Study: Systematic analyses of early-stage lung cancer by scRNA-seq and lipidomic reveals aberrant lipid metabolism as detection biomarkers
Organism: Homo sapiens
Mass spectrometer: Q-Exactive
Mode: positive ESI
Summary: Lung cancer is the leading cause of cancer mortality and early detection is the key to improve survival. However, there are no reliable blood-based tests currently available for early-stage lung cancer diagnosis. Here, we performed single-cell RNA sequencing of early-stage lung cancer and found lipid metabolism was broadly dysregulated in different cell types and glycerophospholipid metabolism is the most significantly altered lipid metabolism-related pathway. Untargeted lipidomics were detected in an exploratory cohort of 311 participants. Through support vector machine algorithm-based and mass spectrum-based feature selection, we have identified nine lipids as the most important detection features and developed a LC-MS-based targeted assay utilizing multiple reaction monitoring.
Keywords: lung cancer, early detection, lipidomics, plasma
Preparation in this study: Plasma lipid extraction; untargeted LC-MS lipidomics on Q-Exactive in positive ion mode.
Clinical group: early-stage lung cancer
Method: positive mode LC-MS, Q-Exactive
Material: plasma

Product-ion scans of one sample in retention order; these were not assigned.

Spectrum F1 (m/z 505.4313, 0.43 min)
       mz      Int.
-------------------
  59.0613       100
  91.9304         6
 505.4244        41

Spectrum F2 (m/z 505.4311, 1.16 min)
       mz      Int.
-------------------
  59.0613       100
  91.9289        12

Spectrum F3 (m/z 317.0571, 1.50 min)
       mz      Int.
-------------------
  91.9292         5
 106.0871         3
 231.0560        46
 243.0555         5
 289.0617        41
 317.0566       100

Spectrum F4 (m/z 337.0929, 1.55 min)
       mz      Int.
-------------------
  59.0613       100
  83.0499         5
 103.0762         6
 113.0004         7
 213.0525        16
 259.0143         6
 277.0245        16

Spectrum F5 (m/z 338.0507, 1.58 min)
       mz      Int.
-------------------
  59.0613       100
  71.0498         4
  82.9901         4
  83.0499        12
  97.0054        11
 103.0758        14
 113.0002        10
 165.0316         4
 183.0421        11
 201.0523        14
 213.0531         6
 215.0677         5
 277.0243        13
 279.0420        19

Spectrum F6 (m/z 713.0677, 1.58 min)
       mz      Int.
-------------------
  71.0379        25
  88.0645        25
  89.0601         7
  91.9321        11
 177.0443        82
 179.0408       100
 181.0383        10
 190.7908         6
 202.9985         5
 283.0504        24
 285.0475        78
 287.0446        36
 319.8501         6
 336.0554         9
 338.0510        59
 340.0491        36
 391.0530        13
 393.0539         8
 416.2900         8
 585.6700         7

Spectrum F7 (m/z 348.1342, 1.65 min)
       mz      Int.
-------------------
  59.0613        40
  88.1128       100
  89.1161         4

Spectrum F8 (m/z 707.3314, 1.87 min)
       mz      Int.
-------------------
  59.0613        14
 194.0816         7
 373.1394        20
 388.1641        19
 403.1873       100
 404.1921        18
 492.2146        22
 493.2152         4
 524.2410        17
 525.2457         4
 555.2583         7
 556.2654         8
 611.2504         6

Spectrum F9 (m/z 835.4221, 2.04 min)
       mz      Int.
-------------------
  91.9320        12
 153.0737        13
 287.1475        19
 421.2206       100
 422.2238        12
 437.1946        17

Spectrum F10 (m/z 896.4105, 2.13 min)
       mz      Int.
-------------------
  83.0500         8
 117.0106        12
 119.0861        48
 135.0809        14
 147.0209         6
 165.0315         5
 175.0159        13
 181.0264         7
 331.1314        38
 377.0922        15
 387.1939        17
 409.1197         7
 415.2125        16
 433.1547        35
 434.1578         5
 465.1816       100
 466.1849        15

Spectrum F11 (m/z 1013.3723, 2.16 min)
       mz      Int.
-------------------
 127.0159         4
 487.1638        43
 488.1669         4
 517.1743       100
 518.1778        23
 519.1887        29
 520.1907         5
 549.2006        78
 550.2032        11

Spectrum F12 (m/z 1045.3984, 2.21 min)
       mz      Int.
-------------------
  91.9277         4
  91.9337         5
 517.1744        19
 518.1755        20
 519.1880        29
 520.1907         6
 549.1998       100
 550.2052        32

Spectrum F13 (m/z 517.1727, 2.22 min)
       mz      Int.
-------------------
  60.0817         3
 102.1284        59
 103.1317         5
 195.0425         3
 517.1741       100

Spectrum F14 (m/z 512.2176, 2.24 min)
       mz      Int.
-------------------
  55.0218         5
  83.0500        36
 113.0004         9
 127.0159         4
 165.0316        16
 181.0264        12
 189.0316        13
 195.0422       100
 196.0455         5
 245.0934         4
 313.1208         6
 369.1827         6
 439.1291        27
 495.1920       100
 496.1956        17

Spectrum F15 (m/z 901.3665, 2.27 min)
       mz      Int.
-------------------
  91.9299        13
 437.1934         6
 487.1635       100
 488.1688        10

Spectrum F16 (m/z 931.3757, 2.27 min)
       mz      Int.
-------------------
 437.1949        17
 517.1743       100
 518.1790        15

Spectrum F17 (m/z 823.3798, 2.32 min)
       mz      Int.
-------------------
  91.9325        13
 409.1743        16
 437.1951       100
 438.1988        15
 561.6614         4

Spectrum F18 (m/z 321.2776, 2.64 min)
       mz      Int.
-------------------
  91.9281         7
 209.1513       100
 210.1529         6
 321.2767        66

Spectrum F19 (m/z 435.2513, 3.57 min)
       mz      Int.
-------------------
  59.0614        16
  83.0498         2
  91.8819         2
  91.9305        10
 105.0225         2
 117.0109         2
 126.9145         2
 127.9236         2
 183.0427         6
 229.0025        10
 267.0999         2
 435.2521       100

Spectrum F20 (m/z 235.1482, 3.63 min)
       mz      Int.
-------------------
  91.9297         7
 103.0761         5
 118.1232        16
 159.0658        17
 194.1549        17
 220.1251       100
 221.1278        14
 235.1488        94

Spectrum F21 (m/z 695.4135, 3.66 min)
       mz      Int.
-------------------
  59.0613        47
  76.0793         4
  82.0936         3
  87.0396         3
 102.8783         5
 250.1315         4
 357.2054         4
 443.2409         7
 695.4227       100

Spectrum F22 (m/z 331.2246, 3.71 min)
       mz      Int.
-------------------
  56.9853         1
  59.0613         3
  70.0956         2
  71.0863         2
  88.0762         2
  91.9284         3
 106.0873         3
 129.9098         2
 243.2568         2
 331.2251       100

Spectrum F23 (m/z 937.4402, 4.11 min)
       mz      Int.
-------------------
 301.1419       100
 302.1461        14
 659.2889        98
 660.2910        30

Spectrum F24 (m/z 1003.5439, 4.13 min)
       mz      Int.
-------------------
  91.9285         5
 367.2462        30
 368.2490         5
 659.2885       100
 660.2911        23

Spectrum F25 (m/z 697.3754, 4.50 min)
       mz      Int.
-------------------
  59.0614       100
  91.9293        13
 697.3742        15

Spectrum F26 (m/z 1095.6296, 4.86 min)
       mz      Int.
-------------------
  91.9331         4
 184.0742         8
 427.3042       100
 428.3077        15
 691.3151        36
 692.3181        12

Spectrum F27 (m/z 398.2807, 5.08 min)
       mz      Int.
-------------------
  59.0613        46
 362.3035       100
 363.3066        22
 398.2818        31

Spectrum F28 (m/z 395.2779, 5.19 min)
       mz      Int.
-------------------
  59.0613       100
  82.9457        14
 353.2668         4
 357.2379         6
 395.2785        19

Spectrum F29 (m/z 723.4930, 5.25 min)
       mz      Int.
-------------------
  80.9487       100
  88.1129        52
 357.2384        66
 358.2429         8
 393.2156        64
 394.2186         7

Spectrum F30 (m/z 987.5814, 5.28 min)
       mz      Int.
-------------------
  86.0971         6
 184.0739        24
 219.1752         6
 691.3484         6
 873.4373         7
 874.4550         8
 875.4496         6
 885.5160        12
 912.4901         8
 913.5079       100
 914.5122        43
 931.5150        13
 932.5152         5
 969.5769         6
 970.5712         6
 987.5869        24

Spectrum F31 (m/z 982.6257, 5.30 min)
       mz      Int.
-------------------
 163.0392         5
 184.0739        14
 188.0840         5
 203.1072        21
 219.1024         8
 259.1697       100
 260.1734         9
 555.2212         4

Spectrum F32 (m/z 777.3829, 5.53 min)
       mz      Int.
-------------------
  59.0613        23
  88.1129       100
  89.1161        12

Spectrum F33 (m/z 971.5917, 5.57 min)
       mz      Int.
-------------------
  86.0973        13
  91.9321         6
 107.9564         4
 125.0007         6
 184.0740        55
 185.0781         4
 219.1755         4
 301.1791         3
 369.2045         6
 443.2451         5
 529.2806         5
 693.3983         6
 971.5889       100

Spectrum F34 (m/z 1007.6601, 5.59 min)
       mz      Int.
-------------------
  86.0973        28
  91.9319        17
 125.0002        15
 184.0739       100
 185.0777         4

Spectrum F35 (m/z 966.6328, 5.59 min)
       mz      Int.
-------------------
 184.0738         7
 203.1071        19
 259.1697       100
 260.1732        11

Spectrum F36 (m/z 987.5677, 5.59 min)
       mz      Int.
-------------------
  86.0973        14
  91.9327         6
 125.0009         7
 184.0740        53
 697.5045         7
 793.7871         2
 913.5110        11
 914.5130         2
 954.5858         3
 987.5678       100

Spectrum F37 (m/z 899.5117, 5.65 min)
       mz      Int.
-------------------
  86.0973        23
 125.0006         4
 184.0739       100
 899.5084        73

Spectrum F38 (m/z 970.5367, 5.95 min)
       mz      Int.
-------------------
  86.0973        23
 125.0001        12
 184.0739       100
 970.5344        16

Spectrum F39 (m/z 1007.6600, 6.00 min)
       mz      Int.
-------------------
  74.9752         5
  86.0969        23
  91.9289        36
  91.9352        10
 125.0003        10
 139.8625         5
 184.0738       100
 219.1021         8
 219.1755         6
 293.2699         5
 303.7996         6
 330.2983         5
 340.2684         6
 933.5847        10
 934.5924         7
1007.6508        17

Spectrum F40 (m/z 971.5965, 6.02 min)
       mz      Int.
-------------------
  86.0971        21
  91.9301        12
 125.0000        11
 184.0739       100
 185.0774         5
 219.1750         7
 858.4549        11
 869.5190        10
 896.5047         5
 897.5109        49
 898.5176        22
 915.5218         7
